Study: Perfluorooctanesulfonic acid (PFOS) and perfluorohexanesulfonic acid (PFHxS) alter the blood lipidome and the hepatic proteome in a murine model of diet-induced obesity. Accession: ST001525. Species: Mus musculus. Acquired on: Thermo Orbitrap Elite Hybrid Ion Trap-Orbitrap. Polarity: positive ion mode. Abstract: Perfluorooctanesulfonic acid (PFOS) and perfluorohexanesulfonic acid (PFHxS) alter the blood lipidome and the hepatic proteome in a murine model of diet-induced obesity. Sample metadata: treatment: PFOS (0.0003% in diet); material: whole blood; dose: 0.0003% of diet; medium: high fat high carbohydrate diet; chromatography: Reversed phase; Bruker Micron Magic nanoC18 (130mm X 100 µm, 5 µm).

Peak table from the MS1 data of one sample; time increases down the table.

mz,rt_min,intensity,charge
773.961,26.92,2.0e4,2
516.310,26.92,1.9e4,3
532.616,26.92,1.3e4,3
523.637,26.92,1.3e4,3
517.962,26.92,1.3e4,3
784.952,26.92,1.2e4,2
782.474,26.92,1.1e4,2
529.313,26.92,1.1e4,3
530.965,26.92,9.4e3,3
521.986,26.92,9.1e3,3
776.439,26.92,8.7e3,2
787.430,26.92,5.9e3,2
530.611,26.92,5.6e3,3
669.376,26.92,4.3e3,3
675.051,26.92,4.1e3,-
525.624,26.92,3.8e3,-
660.376,26.92,3.6e3,-
527.661,26.92,3.5e3,3
673.399,26.92,3.3e3,-
653.349,26.92,3.3e3,3
680.726,26.92,2.7e3,-
666.386,26.92,2.4e3,-
674.068,26.92,2.2e3,-
614.999,26.92,1.8e3,-
616.650,26.92,1.7e3,-
684.365,26.92,1.5e3,-
676.704,26.92,1.5e3,-
722.926,26.92,1.4e3,-
608.385,26.92,9.8e2,-
662.048,26.99,1.2e4,3
667.724,26.99,6.9e3,3
557.346,26.99,2.1e3,-
662.029,26.99,2.1e3,3
547.981,26.99,2.1e3,-
630.009,26.99,1.5e3,-
670.044,27.04,3.3e3,-
554.640,27.04,2.8e3,-
688.075,27.04,2.7e3,3
682.379,27.04,2.2e3,-
552.005,27.04,2.2e3,-
691.379,27.04,1.5e3,-
525.310,27.11,2.4e4,3
530.985,27.11,1.7e4,3
787.461,27.11,1.5e4,2
676.724,27.11,1.2e4,3
538.313,27.11,7.9e3,3
543.988,27.11,6.7e3,3
682.399,27.11,6.0e3,3
804.487,27.11,5.7e3,2
539.965,27.11,4.8e3,3
684.051,27.11,4.1e3,3
689.726,27.11,4.0e3,3
798.452,27.11,4.0e3,2
545.286,27.11,3.6e3,3
695.402,27.11,2.7e3,3
809.443,27.11,2.7e3,2
673.734,27.11,2.5e3,-
681.061,27.11,2.5e3,-
675.720,27.11,2.2e3,-
615.333,27.11,1.5e3,-
683.048,27.11,1.2e3,-
547.292,27.14,1.1e4,3
795.974,27.14,1.0e4,2
532.637,27.14,8.2e3,3
536.661,27.14,7.5e3,3
806.965,27.14,5.9e3,2
545.640,27.14,5.5e3,3
542.336,27.14,2.9e3,3
704.402,27.14,2.8e3,3
697.054,27.14,2.2e3,3
537.959,27.14,2.2e3,3
712.064,27.14,1.7e3,-
674.035,27.14,1.7e3,-
713.381,27.14,1.3e3,-
689.372,27.14,1.2e3,-
848.514,27.14,1.2e3,-
702.863,27.14,1.0e3,-
693.750,27.14,9.6e2,3
567.998,27.19,4.2e3,3
555.329,27.19,4.1e3,-
698.726,27.19,3.5e3,-
688.711,27.19,1.5e3,-
698.705,27.19,1.4e3,3
566.888,27.19,1.0e3,-
567.832,27.19,8.9e2,-
691.399,27.23,1.1e4,3
638.674,27.23,3.4e3,-
677.727,27.23,3.0e3,-
668.359,27.23,2.9e3,-
576.977,27.23,2.9e3,-
820.465,27.23,1.9e3,-
683.402,27.23,1.8e3,-
569.650,27.23,1.7e3,-
574.637,27.23,1.5e3,-
631.326,27.23,1.4e3,-
587.327,27.23,1.4e3,-
560.985,27.23,1.4e3,-
663.385,27.23,1.3e3,-
718.723,27.23,1.1e3,-
695.703,27.23,1.0e3,-
